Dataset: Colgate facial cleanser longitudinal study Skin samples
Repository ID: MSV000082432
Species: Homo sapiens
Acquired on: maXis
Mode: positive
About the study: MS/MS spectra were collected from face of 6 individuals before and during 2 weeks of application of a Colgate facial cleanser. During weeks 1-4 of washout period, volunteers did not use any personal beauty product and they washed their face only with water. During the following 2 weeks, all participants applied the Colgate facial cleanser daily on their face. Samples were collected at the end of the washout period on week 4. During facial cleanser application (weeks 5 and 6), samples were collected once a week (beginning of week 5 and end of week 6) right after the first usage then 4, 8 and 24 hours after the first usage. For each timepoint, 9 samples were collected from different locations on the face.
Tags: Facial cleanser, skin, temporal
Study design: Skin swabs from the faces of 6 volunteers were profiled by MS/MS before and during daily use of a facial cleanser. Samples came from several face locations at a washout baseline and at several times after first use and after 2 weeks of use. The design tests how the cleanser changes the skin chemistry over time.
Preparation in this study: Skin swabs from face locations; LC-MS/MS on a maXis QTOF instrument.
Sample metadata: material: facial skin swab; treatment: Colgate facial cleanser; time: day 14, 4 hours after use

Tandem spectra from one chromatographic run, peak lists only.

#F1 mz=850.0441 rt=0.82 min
strong (>30%): 808.0049 850.0422
medium (5-30%): 227.9260 236.9607 523.9489 543.9602 563.9755 657.9637 675.9811 809.0010

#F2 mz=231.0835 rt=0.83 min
strong (>30%): 231.0869
medium (5-30%): 86.0956 87.0934 117.9983 126.0884 171.1109 172.1102 183.1139 186.0200 187.0800

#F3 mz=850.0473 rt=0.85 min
strong (>30%): 807.9965
medium (5-30%): 248.9159 388.9790 523.9351 543.9564 563.9464 635.9542 675.9805 808.9997 850.0466

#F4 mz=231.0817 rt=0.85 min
strong (>30%): 231.0834
medium (5-30%): 97.9956 187.0987 221.0094 229.1239
weak (<5%): 186.1078 196.1262

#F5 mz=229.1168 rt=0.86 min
strong (>30%): 116.0725 183.1134 229.1142
medium (5-30%): 89.0581 166.1246 169.0445 185.1144 186.1016 206.0009 217.0795

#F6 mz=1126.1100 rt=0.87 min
strong (>30%): 188.0701 205.0958
medium (5-30%): 189.0729 206.0990 789.9863 922.0184 923.0103
weak (<5%): 146.0570 201.1224 677.9993

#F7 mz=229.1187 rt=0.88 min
strong (>30%): 183.1099 229.1201
medium (5-30%): 115.9761 155.1195 172.0034 184.1170 209.9748 224.0246
weak (<5%): 84.0428

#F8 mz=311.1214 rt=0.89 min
strong (>30%): 165.0512 182.0764 311.1181
medium (5-30%): 136.0721 167.0241 183.0929 257.1646 285.1750 293.2059 295.1938

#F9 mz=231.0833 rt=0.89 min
strong (>30%): 231.0809
medium (5-30%): 86.0989 101.0583 171.0649 177.0836 177.1666 184.1098 195.0697 213.1481

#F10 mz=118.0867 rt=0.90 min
strong (>30%): 118.0870
medium (5-30%): 117.0915 118.0638 118.4527

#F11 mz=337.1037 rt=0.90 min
strong (>30%): 337.1000
medium (5-30%): 205.0904 258.1841 297.1835 311.1804 314.1366 314.2180 315.1956 318.1313 335.1115

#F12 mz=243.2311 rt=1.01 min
strong (>30%): 243.2349
medium (5-30%): 95.0868 140.1181 145.1250 174.1544 181.1608 183.1028 202.9866 224.2068 225.0038

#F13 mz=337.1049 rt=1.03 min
strong (>30%): 201.0987 337.1006
medium (5-30%): 106.0756 113.0713 159.0930 205.1003 206.1575 293.1245 307.1970 329.2692

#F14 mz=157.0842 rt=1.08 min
strong (>30%): 157.0807
medium (5-30%): 101.3386 140.1177

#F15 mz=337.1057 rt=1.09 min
strong (>30%): 155.0781 205.1033 263.0709 275.1585 276.2056 279.1291
medium (5-30%): 335.0335 335.0741 335.2544

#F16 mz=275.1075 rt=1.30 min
strong (>30%): 145.0642 164.0479 182.1603 201.1889 224.0494 259.1405

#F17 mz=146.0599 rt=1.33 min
strong (>30%): 146.0599
medium (5-30%): 121.9672

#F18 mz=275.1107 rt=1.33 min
strong (>30%): 144.0818 179.1040 255.2183

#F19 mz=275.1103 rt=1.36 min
strong (>30%): 275.1097
medium (5-30%): 107.0943 251.9996 257.2507
weak (<5%): 273.1658

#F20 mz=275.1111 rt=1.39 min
strong (>30%): 275.1074
medium (5-30%): 99.9877 114.0512 217.1054 218.1267 231.0847 248.8782 257.2331 273.0824 273.1311

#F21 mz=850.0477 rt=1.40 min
strong (>30%): 808.0042 850.0482
medium (5-30%): 319.9354 563.9711 675.9787 809.0142
weak (<5%): 239.0614 333.0100 543.9706 695.9924

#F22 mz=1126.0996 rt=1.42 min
strong (>30%): 188.0690 205.0952 922.0027
medium (5-30%): 189.0739 206.0971 923.0048
weak (<5%): 118.0624 207.1044 789.9963 924.0075

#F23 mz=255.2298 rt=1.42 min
strong (>30%): 125.0910 163.1488 219.2131 220.2111 237.2223 238.2231 239.1491
medium (5-30%): 116.0751 153.1264 181.1627

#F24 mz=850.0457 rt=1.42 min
strong (>30%): 807.9945 850.0431
medium (5-30%): 317.9324 319.9307 359.9438 431.9315 451.9626 563.9725 675.9840 808.9869

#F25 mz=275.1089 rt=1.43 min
strong (>30%): 275.1100
medium (5-30%): 109.0584 181.1584 214.1065 216.0943 221.0881 224.9219 228.9547 257.1486

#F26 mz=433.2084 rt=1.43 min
strong (>30%): 188.0723 205.0958
medium (5-30%): 146.0592 189.0712 195.0011 227.0847 233.0767 352.1945 353.1908 431.2616

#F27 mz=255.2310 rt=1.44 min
strong (>30%): 219.2125 237.2171 255.2273
medium (5-30%): 123.1136 130.0979 177.1700 181.1616 182.1649 238.2182 239.1528

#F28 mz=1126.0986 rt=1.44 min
strong (>30%): 188.0695 205.0961
medium (5-30%): 189.0768 206.0975 922.0092
weak (<5%): 207.1020 789.9871 923.0172

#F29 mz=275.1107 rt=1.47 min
strong (>30%): 275.1081
medium (5-30%): 143.0771 148.9712 156.0774 164.1534 169.1495 172.0773 185.1164 228.1275 266.1303

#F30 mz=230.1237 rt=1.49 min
strong (>30%): 118.0852 183.1127
medium (5-30%): 103.0777 109.0995 116.0737 155.1289 185.1648 192.1909 211.1068 230.1198

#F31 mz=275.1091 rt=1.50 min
strong (>30%): 275.1095
medium (5-30%): 157.0844 183.1659 205.0966 234.0947 257.0951 257.2417 273.0995
weak (<5%): 258.2543 273.0614

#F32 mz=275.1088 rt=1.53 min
strong (>30%): 275.1088
medium (5-30%): 95.0852 157.0990 171.0738 172.0971 217.1003 241.1369 245.0869 251.1425 273.2515

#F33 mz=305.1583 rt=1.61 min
strong (>30%): 305.1564
medium (5-30%): 138.0619 162.9859 188.0677 216.0099 247.0958 250.9730 263.1748 291.0835 303.2246

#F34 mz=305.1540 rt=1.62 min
strong (>30%): 305.1566
medium (5-30%): 145.1086 173.0905 174.0876 196.1356 228.0896 230.0957 283.0413 286.1949 287.2663

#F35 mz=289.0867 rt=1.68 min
strong (>30%): 289.0872
medium (5-30%): 130.0819 171.1108 187.0526 203.0562 240.8926 242.1177 245.0804 256.9300 274.1834

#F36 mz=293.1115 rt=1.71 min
strong (>30%): 136.0779 160.0581 165.0615 166.0849 182.0826 188.0736 207.0676 229.0924 247.1037 291.1068

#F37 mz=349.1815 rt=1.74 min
strong (>30%): 137.0952 185.0800 235.0895 243.1349 244.1115 289.0966 305.1635 308.1602 315.1975 327.1674

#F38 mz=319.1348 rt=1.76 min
strong (>30%): 319.1357
medium (5-30%): 128.0722 173.1304 175.1474 183.1140 253.0442 264.0714 279.0356 295.9048 317.1760

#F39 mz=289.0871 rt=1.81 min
strong (>30%): 289.0893
medium (5-30%): 151.0451 171.1130 174.0706 217.0762 231.0831 237.2247 243.1054 271.1554 287.0885

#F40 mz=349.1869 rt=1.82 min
strong (>30%): 147.0825 191.0687 233.0573 247.0723 253.1211 275.1159 307.1384 325.1371 330.0968 347.1768

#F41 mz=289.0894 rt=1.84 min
strong (>30%): 289.0868
medium (5-30%): 153.0506 161.0590 169.0526 228.2327 231.0236 269.2168 271.1651 271.2148 287.1634

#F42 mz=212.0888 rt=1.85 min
strong (>30%): 137.0960 150.0597 212.0859
medium (5-30%): 109.1026 113.0211 149.1054 182.9624

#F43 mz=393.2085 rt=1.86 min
strong (>30%): 393.2073
medium (5-30%): 120.0818 149.0288 199.0671 203.1023 311.3320 315.1933 323.1307 370.2313 378.3405

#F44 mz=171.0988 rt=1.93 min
strong (>30%): 171.0998
medium (5-30%): 153.0547

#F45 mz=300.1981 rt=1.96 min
strong (>30%): 283.1769 284.1784
medium (5-30%): 87.0445 109.0983 156.0701 160.9303 199.0901 234.2434 257.2534 300.1981

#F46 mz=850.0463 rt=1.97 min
strong (>30%): 807.9932 809.0003 850.0412
medium (5-30%): 236.9617 238.9541 299.9243 319.9204 429.9537 563.9690 675.9794

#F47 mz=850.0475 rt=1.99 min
strong (>30%): 807.9969
medium (5-30%): 227.9240 236.9583 299.9218 319.9251 451.9448 563.9583 675.9763 809.0043 850.0466

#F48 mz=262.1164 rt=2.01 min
strong (>30%): 110.9953 170.0562 185.0990 188.0678 189.0240 205.0938 217.0961 233.0181 235.0537 244.0983

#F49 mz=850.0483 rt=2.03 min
strong (>30%): 808.0007 850.0490
medium (5-30%): 411.9595 543.9468 563.9569 675.9905 808.9731 809.0176 809.9977
weak (<5%): 694.0045

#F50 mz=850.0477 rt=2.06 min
strong (>30%): 808.0068
medium (5-30%): 227.9329 451.9473 543.9569 544.9563 635.9631 655.9930 675.9746 809.0010 850.0499

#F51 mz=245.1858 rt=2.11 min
strong (>30%): 245.1829
medium (5-30%): 86.0974 132.0244 132.1022 163.0727 163.1532 173.1265 185.0955 209.1540 227.0386

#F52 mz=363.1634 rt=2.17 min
strong (>30%): 363.1613
medium (5-30%): 156.0800 181.0465 226.1508 303.2842 305.1576 317.2060
weak (<5%): 167.0680 198.0913 214.1245

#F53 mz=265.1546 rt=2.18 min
strong (>30%): 116.0717 152.0753 166.0883 175.1053 205.0853 207.0623 239.1488 241.9749 246.1877 249.1158

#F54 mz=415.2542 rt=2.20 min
strong (>30%): 102.0580 133.0868 221.1400 415.2569
medium (5-30%): 159.0938 177.1088 263.1252 309.1916 341.2015 353.2197

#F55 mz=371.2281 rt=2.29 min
strong (>30%): 133.0835 371.2302
medium (5-30%): 132.0997 177.1154 191.0969 207.0664 297.2005 327.2033 337.1499 356.2042

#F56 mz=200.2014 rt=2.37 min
strong (>30%): 157.0114 175.1176 183.0955 184.0864
medium (5-30%): 184.8721

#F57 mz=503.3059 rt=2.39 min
strong (>30%): 133.0827 503.3061
medium (5-30%): 86.0952 87.0499 89.0611 147.0694 177.1102 265.1567 413.1657 501.1615

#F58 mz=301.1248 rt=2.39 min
strong (>30%): 301.1259
medium (5-30%): 127.0841 173.0932 191.0722 216.1360 237.2234 239.2375 276.1577 285.1250 299.1448

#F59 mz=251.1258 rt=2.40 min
strong (>30%): 251.1287
medium (5-30%): 86.0938 131.0275 133.0922 139.0373 162.1324 175.0952 191.1105 197.0795 235.0018

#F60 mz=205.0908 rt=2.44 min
strong (>30%): 205.0899
medium (5-30%): 121.0194 152.0564 161.0649 169.0859 183.0859 187.0928 189.0446 190.0449 198.0978

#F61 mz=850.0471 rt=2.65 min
strong (>30%): 808.0016 850.0489
medium (5-30%): 175.9910 254.9112 256.9693 543.9558 563.9715 655.9866 675.9883 808.9972

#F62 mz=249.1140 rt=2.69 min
strong (>30%): 249.1103
medium (5-30%): 159.0786 161.0642 187.0709 231.1273
weak (<5%): 157.0663 169.0759 187.0923 227.1068 231.1094

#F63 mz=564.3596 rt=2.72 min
strong (>30%): 547.3329 564.3630
medium (5-30%): 133.0858 177.1113 178.1167 503.3104 548.3357
weak (<5%): 249.1163 424.2415 561.3239

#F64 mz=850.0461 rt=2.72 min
strong (>30%): 808.0055 850.0464
medium (5-30%): 319.9305 563.9804 575.2070 621.1859 675.9850 809.0007 810.0066
weak (<5%): 438.1746

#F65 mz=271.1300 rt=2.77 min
strong (>30%): 189.0404 218.0934 229.2132 233.0647 249.1181 271.1311
medium (5-30%): 161.0602 227.1009 230.2228 234.0684

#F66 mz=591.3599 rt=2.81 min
strong (>30%): 133.0861 177.1124 591.3632
medium (5-30%): 89.0574 221.1406 222.1444 223.1457 305.1626 309.1875 353.2108

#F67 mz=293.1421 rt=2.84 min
strong (>30%): 89.0562 103.0386 163.0260 189.0457 233.0653 248.1679 271.1248 274.0924 277.0963 281.0714

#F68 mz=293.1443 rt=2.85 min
strong (>30%): 233.0680 293.1429
medium (5-30%): 189.0462 195.1205 205.0953 207.0511 210.1111 251.0802 271.1313 277.0886

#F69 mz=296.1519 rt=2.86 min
strong (>30%): 89.0624 133.0870 183.1033 219.1312 235.0937 257.2514 261.1962 296.1487
medium (5-30%): 165.1103 195.2118

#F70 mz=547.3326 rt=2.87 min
strong (>30%): 133.0857 547.3383
medium (5-30%): 89.0606 177.1132 221.1390 397.2473
weak (<5%): 131.0720 219.1368 309.1899 327.2009

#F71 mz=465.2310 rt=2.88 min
strong (>30%): 465.2331
medium (5-30%): 163.0777 199.1109 263.1119 267.1580 271.1193 272.1399 315.1769 338.1445 371.1544

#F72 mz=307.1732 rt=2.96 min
strong (>30%): 131.0909 133.0977 153.0903 166.0984 171.0979 177.1025 239.1486 264.8701 289.1681 291.1475

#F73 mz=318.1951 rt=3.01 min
strong (>30%): 89.0591 133.0862 177.1124
medium (5-30%): 102.0671 131.0707 134.0898 155.0992 175.0964 221.1360 283.1786

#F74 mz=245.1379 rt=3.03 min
strong (>30%): 96.0792 103.0723 153.0877 167.1019 180.1035 198.1870 227.2010

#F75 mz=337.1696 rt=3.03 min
strong (>30%): 89.0590 133.0869 283.1698 311.1945 335.1473
medium (5-30%): 144.0748 195.1217 233.0676 275.1107 319.1725

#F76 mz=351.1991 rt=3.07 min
strong (>30%): 89.0593 133.0868 177.1088 210.1191
medium (5-30%): 107.0742 144.0791 173.0715 221.1360 283.1734 331.1727

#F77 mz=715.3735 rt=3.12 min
strong (>30%): 715.3749
medium (5-30%): 93.0716 107.0455 143.0690 157.0947 285.1798 319.1439 583.3079 657.3918 694.3058

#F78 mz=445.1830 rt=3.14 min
strong (>30%): 445.1773
medium (5-30%): 113.0763 159.0851 175.0902 203.1115 204.1220 209.0799 247.9622 379.1340 391.1906

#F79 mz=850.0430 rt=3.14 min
strong (>30%): 807.9978 850.0525
medium (5-30%): 297.1365 431.9525 563.9701 583.9992 675.9804 809.0073
weak (<5%): 423.2347 677.0089

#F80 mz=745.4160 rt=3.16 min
strong (>30%): 745.4159
medium (5-30%): 133.0884 184.0768 207.0635 219.0667 257.1085 279.1574 419.2426 559.7448 743.3250

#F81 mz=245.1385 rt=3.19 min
strong (>30%): 121.0618 131.0332 145.0988 163.1148 178.9833 181.1265 198.1841 209.1147 227.0012 227.1227

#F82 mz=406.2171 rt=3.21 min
strong (>30%): 133.0869
medium (5-30%): 89.0615 117.0910 131.0773 175.0952 177.1155 195.1225 208.1128 307.1748 315.1920

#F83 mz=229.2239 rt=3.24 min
strong (>30%): 184.1696 229.2243
medium (5-30%): 149.0592 185.1666 187.1644 211.1264 213.1167

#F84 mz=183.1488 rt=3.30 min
strong (>30%): 156.1411 159.9677 183.1512
medium (5-30%): 85.0642 141.9583 175.9962
weak (<5%): 154.0312

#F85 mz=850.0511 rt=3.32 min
strong (>30%): 807.9935 850.0411
medium (5-30%): 245.1417 271.9378 299.9220 675.9844 808.9992
weak (<5%): 413.2453 543.9557 676.9752

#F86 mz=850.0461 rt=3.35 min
strong (>30%): 808.0039 850.0507
medium (5-30%): 195.1053 235.9765 299.9288 319.9352 330.9771 563.9841 675.9865 809.0032

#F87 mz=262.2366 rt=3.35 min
strong (>30%): 262.2339
medium (5-30%): 173.1322 187.0892 191.1066 200.2081 209.1097 210.1145 216.1027 228.1306 245.1333

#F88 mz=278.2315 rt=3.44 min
strong (>30%): 278.2331
medium (5-30%): 186.1889 213.9951 230.2089 231.2117 232.1688
weak (<5%): 204.1694 216.1112 242.1547 261.1155

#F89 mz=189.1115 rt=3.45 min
strong (>30%): 189.1134
medium (5-30%): 139.0756 157.0784 166.9800

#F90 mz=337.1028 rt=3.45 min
strong (>30%): 335.1814 337.0993
medium (5-30%): 130.0626 135.1057 173.1225 176.0649 290.0942 311.1550 320.1812 335.2146

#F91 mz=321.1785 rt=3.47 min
strong (>30%): 181.1182 207.1005 216.1326 241.1085 247.0306 297.1628 302.1363 303.1721 304.1479 319.1122

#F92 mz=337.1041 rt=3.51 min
strong (>30%): 337.1080
medium (5-30%): 100.1158 135.0805 211.1345 219.1751 231.0714 271.1479 309.1696 311.1791 335.1822

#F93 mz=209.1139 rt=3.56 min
strong (>30%): 209.1166
medium (5-30%): 84.9580 125.0647 134.0974 191.0679 191.1397 199.0747 203.0629
weak (<5%): 125.9850

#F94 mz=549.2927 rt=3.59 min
strong (>30%): 133.0986 177.1098 549.2875
medium (5-30%): 109.1020 173.0935 181.0554 205.1253 278.1640 377.1322 520.1222

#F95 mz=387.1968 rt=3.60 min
strong (>30%): 387.1964
medium (5-30%): 89.0610 93.0708 98.1057 111.0436 187.0789 208.0603 322.1702 370.1854 385.2217

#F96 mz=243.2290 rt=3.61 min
strong (>30%): 85.1028 145.1284 161.1328 224.2092 243.2275
medium (5-30%): 95.0821 101.0621 149.1257 183.1478 207.1423

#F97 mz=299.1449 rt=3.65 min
strong (>30%): 257.2447 299.1443
medium (5-30%): 120.0791 121.0969 159.0618 181.9856 193.1530 226.1050 239.2266 258.2446

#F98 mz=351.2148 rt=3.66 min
strong (>30%): 349.2038 351.2121
medium (5-30%): 107.0891 123.0483 187.1105 199.1494 211.1335 292.2346 327.1676 335.2171

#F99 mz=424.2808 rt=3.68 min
strong (>30%): 424.2766
medium (5-30%): 112.0904 133.0853 156.0789 191.0923 215.1252 217.1366 307.1450 378.2778 379.2879

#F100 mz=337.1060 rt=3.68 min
strong (>30%): 335.1769 337.1087
medium (5-30%): 125.0975 162.0353 243.1195 243.1824 253.1754 279.2622 335.1295 335.2253
